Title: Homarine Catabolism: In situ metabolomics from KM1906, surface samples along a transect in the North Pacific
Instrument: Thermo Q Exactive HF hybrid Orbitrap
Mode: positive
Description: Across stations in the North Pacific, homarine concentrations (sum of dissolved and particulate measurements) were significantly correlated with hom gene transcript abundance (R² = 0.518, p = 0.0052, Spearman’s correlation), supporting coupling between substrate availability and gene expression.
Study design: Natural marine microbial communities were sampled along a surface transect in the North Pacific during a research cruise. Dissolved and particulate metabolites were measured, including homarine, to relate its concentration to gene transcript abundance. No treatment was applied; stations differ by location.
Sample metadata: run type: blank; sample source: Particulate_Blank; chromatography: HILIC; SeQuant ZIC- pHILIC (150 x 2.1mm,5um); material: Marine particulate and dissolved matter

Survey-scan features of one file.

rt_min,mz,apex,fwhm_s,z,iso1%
14.25,449.900,1.8e5,21,-,-
14.25,134.025,1.5e5,24,-,-
14.26,202.997,8.1e6,44,-,-
14.26,393.955,1.6e6,27,1,13
14.26,278.962,1.2e6,33,-,-
14.26,277.965,8.1e5,33,-,-
14.26,495.870,5.1e5,23,-,-
14.26,470.883,3.4e5,33,-,-
14.26,585.863,2.1e5,26,-,-
14.26,611.860,1.6e5,24,-,-
14.26,815.854,1.6e5,22,-,-
14.28,244.024,8.1e6,43,1,13
14.28,262.034,2.2e5,38,-,-
14.28,250.026,1.5e5,22,-,-
14.28,498.863,1.5e5,21,-,-
14.32,218.975,1.9e5,43,-,-
14.34,295.976,2.1e5,32,-,-
14.38,60.045,4.7e5,163,-,-
14.38,161.971,3.1e5,43,1,14
14.38,179.981,3.1e5,45,-,-
14.38,60.058,2.6e5,71,-,-
14.41,221.008,2.7e6,43,1,13
14.41,386.931,1.6e5,25,-,-
14.43,363.961,1.8e5,46,1,33
14.50,384.935,4.0e5,47,-,-
14.57,284.004,3.4e5,58,-,-
14.57,251.991,1.5e5,54,-,-
14.58,242.977,2.9e5,43,-,-
14.63,224.979,3.0e5,54,1,15
14.66,215.081,2.7e5,10,-,-
14.66,348.968,2.6e5,67,-,-
14.72,367.094,2.5e6,74,1,7
14.72,104.071,4.0e5,34,1,4
14.81,309.041,5.7e5,93,1,6
15.05,92.037,4.8e5,214,-,-
15.11,62.061,3.5e5,78,-,-
15.13,104.071,3.7e5,21,-,-
15.14,97.992,3.3e5,70,-,-
15.26,122.007,3.3e5,40,-,-
15.31,122.007,3.6e5,50,-,-
15.36,95.050,1.6e5,30,-,-
15.42,75.056,3.1e5,230,-,-
15.46,82.538,3.6e5,127,-,-
15.53,104.071,3.8e5,5,-,-
15.60,104.071,3.9e5,6,-,-
15.81,83.061,4.1e5,13,-,-
15.89,95.044,4.7e5,108,-,-
15.92,104.071,4.0e5,27,-,-
16.13,97.992,3.6e5,55,-,-
16.16,95.050,1.5e5,42,-,-
16.19,62.061,3.5e5,29,-,-
16.21,88.076,2.7e5,128,-,-
16.28,62.061,4.3e5,12,-,-
16.34,75.056,3.9e5,65,-,-
16.36,104.071,4.6e5,17,-,-
16.40,122.007,3.9e5,19,-,-
16.47,84.012,4.4e5,131,-,-
16.48,95.050,1.7e5,21,-,-
16.50,83.061,4.6e5,44,-,-
16.66,60.045,4.9e5,124,-,-
16.69,97.992,3.5e5,25,-,-
16.74,95.050,1.6e5,10,-,-
17.03,82.538,4.2e5,86,-,-
17.04,141.001,5.2e5,237,-,-
17.04,112.062,2.6e5,11,-,-
17.06,83.061,5.0e5,48,1,6
17.06,97.992,3.6e5,10,-,-
17.06,95.050,2.0e5,19,-,-
17.06,72.081,1.9e5,32,-,-
17.10,97.992,4.0e5,63,-,-
17.13,122.007,4.7e5,43,-,-
17.15,62.061,4.0e5,151,-,-
17.16,269.035,1.6e5,181,-,-
17.18,118.087,9.1e5,358,-,-
17.18,104.071,5.1e5,62,1,6
17.21,60.045,5.5e5,36,-,-
17.40,75.056,4.5e5,61,-,-
17.42,122.007,4.5e5,17,-,-
17.51,101.026,3.5e5,15,-,-
17.54,296.046,9.9e5,232,-,-
17.60,149.023,5.5e5,656,-,-
17.66,88.076,2.8e5,6,-,-
17.68,95.050,1.8e5,5,-,-
17.78,112.062,1.7e5,15,-,-
17.84,95.050,2.1e5,13,-,-
17.84,159.016,1.5e5,157,-,-
17.86,257.933,2.6e6,14,-,-
17.86,344.929,3.6e5,15,1,18
17.86,303.902,3.3e5,14,1,16
17.87,88.076,2.8e5,15,-,-
17.87,274.959,1.9e5,14,-,-
17.89,104.071,4.7e5,97,-,-
17.89,143.030,1.6e5,240,-,-
17.99,95.050,2.0e5,5,-,-
18.04,60.045,5.7e5,90,-,-
18.05,61.040,5.8e5,184,-,-
18.05,118.035,3.4e5,226,-,-
18.11,95.050,2.2e5,14,-,-
18.16,97.992,3.8e5,15,-,-
18.22,185.127,2.4e6,32,-,-
